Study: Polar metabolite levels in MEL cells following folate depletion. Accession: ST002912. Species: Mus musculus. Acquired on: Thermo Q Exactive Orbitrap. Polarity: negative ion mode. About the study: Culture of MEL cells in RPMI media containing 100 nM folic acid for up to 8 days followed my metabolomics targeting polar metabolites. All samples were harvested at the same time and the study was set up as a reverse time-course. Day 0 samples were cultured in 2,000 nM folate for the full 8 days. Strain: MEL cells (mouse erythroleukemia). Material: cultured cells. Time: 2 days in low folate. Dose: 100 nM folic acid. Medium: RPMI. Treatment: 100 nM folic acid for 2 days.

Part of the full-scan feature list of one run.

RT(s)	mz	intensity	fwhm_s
610	535.071	3.2e5	11
610	119.035	3.1e5	46
610	168.024	3.1e5	9
610	392.053	2.7e5	37
610	663.135	2.2e5	14
610	520.122	2.0e5	11
610	247.049	2.0e5	11
610	227.202	1.4e5	237
610	179.057	1.2e5	9
610	226.997	1.0e5	25
610	168.013	7.7e4	37
610	509.084	5.6e4	9
612	110.025	3.8e5	173
612	76.970	3.7e5	192
612	675.124	3.2e5	9
612	192.991	2.9e5	7
612	489.078	2.4e5	14
612	164.057	1.8e5	25
612	529.084	1.2e5	16
612	138.981	1.1e5	11
612	142.051	1.0e5	53
612	122.025	6.7e4	48
612	506.093	6.0e4	11
612	143.035	4.8e4	9
615	256.023	2.9e5	14
615	127.999	2.5e5	37
615	944.146	1.8e5	7
615	470.083	1.5e5	11
615	298.071	1.4e5	9
615	212.076	1.4e5	541
615	467.006	1.1e5	14
615	234.026	1.1e5	16
615	429.060	1.1e5	14
615	335.027	9.6e4	32
615	152.036	7.9e4	32
615	162.041	7.4e4	9
615	512.081	3.6e4	11
617	90.972	3.9e5	21
617	73.030	1.8e5	21
617	471.027	1.6e5	32
